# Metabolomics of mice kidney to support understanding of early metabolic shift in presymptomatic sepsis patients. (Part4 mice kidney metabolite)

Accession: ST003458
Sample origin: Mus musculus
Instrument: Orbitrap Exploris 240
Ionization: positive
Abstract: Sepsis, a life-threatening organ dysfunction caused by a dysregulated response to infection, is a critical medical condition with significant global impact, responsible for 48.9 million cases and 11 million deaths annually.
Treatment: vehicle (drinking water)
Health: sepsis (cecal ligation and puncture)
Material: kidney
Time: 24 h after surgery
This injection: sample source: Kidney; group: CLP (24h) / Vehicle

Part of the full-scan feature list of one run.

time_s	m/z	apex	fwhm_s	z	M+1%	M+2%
364	251.137	3.3e5	13	-	-	-
364	469.277	1.7e6	3	-	-	-
364	612.387	1.6e6	3	3	80	-
364	244.154	1.1e6	2	-	-	-
364	676.039	8.5e5	3	-	-	-
364	490.306	8.3e5	3	-	-	-
364	587.316	7.8e5	3	-	-	-
364	536.828	7.6e5	3	-	-	-
364	242.150	7.5e5	3	-	-	-
364	356.211	7.3e5	3	-	-	-
364	687.713	7.3e5	3	-	-	-
364	592.816	6.0e5	3	2	80	-
364	823.404	5.2e5	3	-	-	-
364	553.651	3.7e5	3	-	-	-
364	688.382	3.6e5	3	-	-	-
364	282.143	3.3e5	5	-	-	-
365	352.187	2.2e6	3	-	-	-
365	302.111	2.0e6	3	-	-	-
365	605.693	2.0e6	3	3	113	-
365	515.282	1.4e6	3	1	38	-
365	471.256	1.1e6	3	1	24	-
365	263.103	1.1e6	2	-	-	-
365	361.209	1.1e6	3	-	-	-
365	393.226	1.0e6	3	-	-	-
365	537.265	7.7e5	3	-	-	-
365	513.310	6.0e5	3	-	-	-
365	572.314	5.7e5	3	3	107	-
365	336.159	5.2e5	5	-	-	-
365	679.357	5.0e5	3	-	-	-
365	598.799	4.8e5	3	-	-	-
365	383.190	3.6e5	4	-	-	-
365	488.778	3.3e5	3	-	-	-
366	386.720	2.4e6	3	2	44	-
366	300.199	1.9e6	4	2	36	-
366	529.346	1.6e6	3	-	-	-
366	571.286	1.5e6	3	2	58	-
366	614.342	1.2e6	3	3	137	-
366	349.697	1.2e6	3	2	33	-
366	407.266	9.7e5	4	1	19	-
366	374.169	8.8e5	3	-	-	-
366	511.250	8.7e5	3	2	41	-
366	609.848	8.5e5	3	-	-	-
366	430.266	7.8e5	3	-	-	-
366	449.261	7.4e5	7	-	-	-
366	772.432	6.6e5	3	-	-	-
366	382.198	6.1e5	3	-	-	-
366	322.690	6.1e5	3	-	-	-
366	575.290	5.3e5	3	-	-	-
366	447.738	4.8e5	3	2	57	-
366	520.308	4.4e5	3	3	86	-
366	563.666	3.9e5	3	-	-	-
366	698.389	3.9e5	4	-	-	-
366	599.391	2.0e6	3	1	34	-
366	332.218	1.8e6	3	-	-	-
366	613.330	9.9e5	3	-	-	-
366	548.614	9.7e5	3	3	83	-
366	646.339	9.0e5	3	3	94	-
366	277.118	8.0e5	3	-	-	-
366	846.437	7.0e5	2	-	-	-
366	377.186	5.9e5	3	-	-	-
366	506.271	5.7e5	4	2	40	-
366	389.204	5.4e5	3	-	-	-
366	576.039	5.1e5	3	3	83	-
366	686.348	4.7e5	3	-	-	-
366	595.992	4.7e5	3	3	108	-
366	388.255	4.1e5	3	-	-	-
366	635.310	3.7e5	5	-	-	-
366	507.245	3.5e5	3	-	-	-
366	187.108	3.3e5	4	-	-	-
366	368.181	3.3e5	3	-	-	-
367	253.152	2.3e6	6	1	11	-
367	574.329	2.2e6	3	2	61	-
367	261.145	9.9e5	3	-	-	-
367	575.369	7.8e5	3	1	54	-
367	316.127	7.8e5	3	-	-	-
367	383.222	7.6e5	3	-	-	-
367	687.347	6.8e5	3	-	-	-
367	213.160	5.4e5	6	-	-	-
367	668.029	5.2e5	5	3	158	-
367	690.381	4.9e5	3	-	-	-
367	431.778	4.9e5	3	-	-	-
367	432.029	4.5e5	3	-	-	-
368	223.108	2.2e6	3	-	-	-
368	570.307	1.6e6	3	3	89	-
368	601.330	1.4e6	5	2	63	-
368	322.176	1.2e6	3	-	-	-
368	576.337	9.6e5	3	2	62	-
368	523.762	8.1e5	3	-	-	-
368	462.237	6.8e5	2	-	-	-
368	493.306	6.2e5	3	-	-	-
368	306.148	5.8e5	3	-	-	-
368	348.177	5.7e5	3	-	-	-
368	619.374	5.5e5	3	2	57	-
368	507.309	5.4e5	3	2	52	-
368	332.693	4.7e5	3	-	-	-
368	465.276	4.5e5	3	-	-	-
368	433.302	4.0e5	4	-	-	-
368	635.401	3.8e5	3	-	-	-
368	484.733	2.4e6	3	2	59	-
368	401.251	2.0e6	3	-	-	-
368	283.176	2.0e6	3	-	-	-
368	408.235	1.9e6	3	2	44	-
368	556.831	1.6e6	3	2	55	-
368	640.839	1.2e6	3	2	79	-
368	146.118	1.2e6	3	-	-	-
368	458.309	1.0e6	3	1	33	-
368	616.367	1.0e6	3	-	-	-
368	656.378	9.8e5	3	-	-	-
368	670.353	9.6e5	5	-	-	-
368	600.857	7.9e5	3	-	-	-
368	656.344	7.9e5	3	3	100	-
368	689.352	7.3e5	3	3	121	-
368	815.464	6.2e5	3	-	-	-
368	550.297	6.1e5	3	-	-	-
368	562.956	6.0e5	3	-	-	-
368	395.733	6.0e5	3	-	-	-
368	533.303	5.4e5	3	3	93	-
368	420.751	4.1e5	3	-	-	-
368	171.113	3.7e5	3	-	-	-
368	700.364	3.4e5	3	-	-	-
368	150.058	3.3e5	3	-	-	-
369	474.293	2.2e6	3	-	-	-
369	302.208	1.9e6	3	-	-	-
369	414.236	1.9e6	3	3	70	-
369	677.390	1.8e6	3	3	128	-
369	684.783	1.8e6	3	3	107	-
369	585.292	1.6e6	3	3	93	-
369	262.119	1.3e6	3	-	-	-
369	435.273	9.9e5	5	-	-	-
369	501.283	9.6e5	3	-	-	-
369	331.198	9.3e5	5	-	-	-
369	132.102	8.8e5	4	-	-	-
369	508.544	8.8e5	3	-	-	-
369	508.276	8.5e5	4	-	-	-
369	563.797	8.5e5	3	2	63	-
369	314.181	6.8e5	3	-	-	-
369	776.367	6.1e5	3	2	76	-
369	514.090	5.9e5	3	-	-	-
369	297.154	5.3e5	3	-	-	-
369	487.240	5.1e5	3	-	-	-
369	514.341	5.0e5	3	-	-	-
369	288.192	5.0e5	2	-	-	-
369	324.189	4.8e5	5	-	-	-
369	877.435	4.6e5	3	-	-	-
369	517.915	4.5e5	3	-	-	-
369	598.017	4.3e5	3	3	121	-
369	513.839	4.2e5	3	-	-	-
369	698.731	4.2e5	3	-	-	-
369	520.818	3.9e5	3	-	-	-
369	515.330	3.4e5	3	-	-	-
370	374.169	1.9e6	3	1	22	-
370	405.217	1.8e6	3	-	-	-
370	433.243	1.6e6	3	-	-	-
370	336.232	1.6e6	3	-	-	-
370	146.060	1.5e6	3	-	-	-
370	227.079	1.3e6	3	-	-	-
370	257.173	9.2e5	3	-	-	-
370	483.315	9.1e5	3	-	-	-
370	508.295	8.2e5	3	2	63	-
370	417.235	7.7e5	3	-	-	-
370	501.340	7.7e5	3	-	-	-
370	443.753	7.5e5	3	2	48	-
370	72.081	7.1e5	3	-	-	-
370	478.245	7.1e5	3	3	46	-
370	400.201	7.0e5	3	-	-	-
370	760.082	6.9e5	3	-	-	-
370	582.350	6.6e5	3	-	-	-
370	545.819	6.0e5	3	2	53	-
370	761.413	5.9e5	3	-	-	-
370	159.092	5.5e5	3	-	-	-
370	283.129	5.3e5	3	-	-	-
370	130.086	5.1e5	4	-	-	-
370	419.244	4.9e5	5	-	-	-
370	467.796	4.8e5	3	-	-	-
370	716.863	4.5e5	2	-	-	-
370	764.405	4.4e5	3	-	-	-
370	185.165	4.4e5	5	-	-	-
370	396.177	4.1e5	5	-	-	-
370	760.417	3.8e5	3	-	-	-
370	745.411	3.8e5	3	-	-	-
370	241.658	3.6e5	3	-	-	-
370	305.022	3.5e5	3	-	-	-
370	417.676	3.5e5	3	-	-	-
370	487.324	2.1e6	3	1	26	-
370	554.797	1.9e6	3	2	63	-
370	290.171	1.7e6	3	-	-	-
370	613.885	1.3e6	3	-	-	-
370	535.796	1.1e6	3	2	60	-
370	370.200	1.0e6	3	3	66	-
370	477.328	9.8e5	3	-	-	-
370	328.732	8.3e5	3	2	32	-
370	528.278	7.7e5	3	-	-	-
370	373.245	6.6e5	5	-	-	-
370	642.026	6.6e5	3	3	88	-
370	542.293	5.6e5	4	2	69	-
370	563.624	5.5e5	4	-	-	-
370	844.933	4.2e5	3	2	91	-
371	434.257	1.7e6	3	2	49	-
371	475.251	1.7e6	3	-	-	-
371	312.153	1.3e6	3	-	-	-
